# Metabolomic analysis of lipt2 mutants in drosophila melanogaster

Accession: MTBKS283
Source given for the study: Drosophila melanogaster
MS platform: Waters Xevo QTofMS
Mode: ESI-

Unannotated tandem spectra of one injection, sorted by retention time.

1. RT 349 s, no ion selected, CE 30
mass/charge	59.016	78.958	85.030	87.009	101.017	111.012	155.949	158.930	173.013	174.999	176.930	184.996	188.993	191.018	210.981	241.009	272.962	282.041	283.050	300.049	323.052	362.004	384.982	385.988	401.996	402.995	425.000	444.010	601.007	606.079	607.084	608.076	628.062	629.030	644.046	646.052
Int.	102	55	37	67	22	74	60	37	52	22	60	22	30	29	30	46	30	76	22	45	37	114	283	60	30	104	22	22	30	1000	223	104	82	30	97	30

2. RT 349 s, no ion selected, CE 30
mass/charge	59.016	78.963	85.032	87.010	111.008	155.950	156.977	158.922	174.982	191.024	202.974	216.992	241.004	260.978	272.966	282.042	283.047	305.014	323.028	324.030	343.993	362.003	384.986	385.992	402.013	403.007	428.250	532.028	606.083	607.067	608.075	609.058	628.058	629.063	644.028	666.030
Int.	109	23	55	47	140	39	31	47	31	23	23	31	31	31	86	111	55	31	55	31	23	148	388	34	39	146	23	23	1000	281	39	31	148	31	98	44

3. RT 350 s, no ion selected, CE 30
mass/charge	59.014	73.030	78.962	85.020	87.009	111.012	127.956	145.025	156.980	158.934	168.834	173.018	174.998	176.934	241.013	272.958	282.041	300.047	323.035	336.864	338.990	343.970	362.006	384.992	386.959	402.003	402.994	506.920	606.080	607.081	608.085	608.966	628.057	644.012	650.047	666.005
Int.	82	20	41	48	68	59	27	27	34	20	20	20	27	48	20	43	143	48	61	20	20	20	89	188	20	48	170	20	1000	184	82	20	95	75	41	27

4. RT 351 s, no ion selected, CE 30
mass/charge	59.016	78.959	87.006	101.581	111.004	112.989	126.998	145.003	155.961	156.984	170.837	172.837	173.000	174.826	174.988	184.977	189.004	191.021	217.000	240.997	260.965	272.958	282.037	323.025	362.008	384.989	402.995	606.079	607.071	607.487	608.093	628.054	629.080	644.027	666.006	722.922
Int.	138	41	81	16	65	24	16	32	24	49	24	32	24	24	24	24	24	24	43	24	24	73	146	41	122	244	98	1000	296	24	81	168	32	95	41	24

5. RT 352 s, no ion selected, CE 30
mass/charge	59.016	78.966	85.025	87.013	92.925	111.010	112.985	119.041	141.018	145.004	155.957	156.987	158.926	170.843	172.819	173.010	174.997	176.992	190.569	217.001	282.040	323.035	362.005	384.986	385.974	403.019	510.979	604.067	606.082	607.083	608.074	609.085	628.060	644.025	649.982	666.028
Int.	269	45	60	75	46	159	45	45	75	60	60	30	30	30	45	134	90	30	30	60	85	60	90	328	45	104	45	45	1000	239	119	57	121	134	60	60

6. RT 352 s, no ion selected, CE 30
mass/charge	59.012	85.014	87.007	92.939	101.057	102.048	111.019	112.985	119.036	126.955	132.983	155.955	156.959	156.992	160.990	168.823	170.831	172.826	173.014	174.965	175.003	189.002	216.994	241.003	282.038	305.036	361.999	384.979	403.019	604.077	605.073	606.081	607.078	608.098	628.023	629.104
Int.	412	59	147	59	59	59	134	88	88	59	59	59	59	88	59	88	59	118	147	88	59	59	147	88	147	88	88	235	118	255	105	1000	294	88	118	67

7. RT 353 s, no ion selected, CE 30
mass/charge	53.787	59.014	85.027	87.012	96.971	111.006	112.994	141.007	155.952	156.978	159.010	165.034	170.839	172.842	174.999	188.978	191.016	199.942	202.990	217.001	241.012	260.986	338.987	344.028	362.041	384.982	403.001	424.015	442.040	506.905	604.068	605.105	606.079	608.076	664.051	722.918
Int.	102	1000	153	375	153	356	153	204	204	254	153	102	102	102	102	153	102	102	153	102	102	102	102	153	102	254	153	153	204	153	662	153	967	153	153	204

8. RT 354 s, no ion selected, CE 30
mass/charge	59.016	78.953	87.008	96.017	96.964	102.959	111.007	112.988	117.014	128.016	142.964	155.953	156.986	157.961	159.002	173.021	175.005	187.080	191.008	192.940	198.993	199.942	217.000	227.114	229.821	282.022	384.980	424.016	425.020	442.053	488.886	506.899	604.055	606.073	607.103	626.038
Int.	1000	95	143	95	95	95	381	143	95	190	143	239	381	95	95	95	143	95	95	95	95	95	333	95	95	95	190	95	95	95	95	143	381	232	95	95

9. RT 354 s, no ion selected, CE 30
mass/charge	59.015	78.959	85.030	87.006	102.966	111.011	112.983	116.960	119.032	127.918	145.005	145.056	155.956	156.975	157.989	170.830	173.015	174.952	181.008	187.016	189.002	198.992	202.990	217.010	219.037	229.159	241.012	282.046	322.946	344.013	360.055	442.014	479.978	486.247	604.065	856.759
Int.	1000	200	400	300	500	395	400	200	200	200	588	200	500	500	200	200	500	200	200	400	200	200	300	600	200	200	219	300	200	300	200	400	200	200	400	300

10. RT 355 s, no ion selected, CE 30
mass/charge	59.014	59.849	85.032	92.939	96.970	102.966	103.043	111.013	112.980	126.998	130.955	132.976	136.093	155.958	156.982	158.990	160.914	169.858	170.843	170.959	172.833	173.009	182.967	188.997	203.013	216.999	238.959	272.098	326.894	424.981	427.466	472.941	494.855	506.934	604.068	722.919
Int.	1000	133	133	133	133	133	133	217	133	133	133	200	133	200	528	133	133	133	133	133	133	333	133	133	267	400	133	133	133	133	133	133	133	200	400	200

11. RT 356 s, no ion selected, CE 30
mass/charge	59.016	60.690	78.959	87.005	96.014	96.976	102.959	111.017	112.983	142.900	142.964	148.316	155.959	158.926	159.030	172.854	173.027	174.621	174.999	176.697	177.279	177.355	179.515	180.399	185.009	185.320	185.553	188.936	202.979	216.999	224.988	226.027	366.415	504.882	506.901	604.068
Int.	1000	139	208	555	139	139	139	139	139	139	139	69	139	139	139	139	208	69	278	69	69	69	69	69	139	69	69	139	139	315	139	139	139	139	278	208

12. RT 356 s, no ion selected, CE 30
mass/charge	59.016	71.017	78.964	87.008	92.928	96.964	101.029	102.956	109.022	111.014	112.989	127.004	132.318	132.756	133.554	135.230	138.254	138.975	141.013	142.627	146.208	154.407	154.746	155.958	156.987	166.966	173.008	174.994	182.205	217.010	240.564	362.869	463.941	505.982	722.917	770.821
Int.	1000	180	240	240	180	120	120	240	120	120	180	180	60	60	60	60	60	120	180	60	60	60	60	180	300	120	120	120	120	120	120	120	120	120	120	120
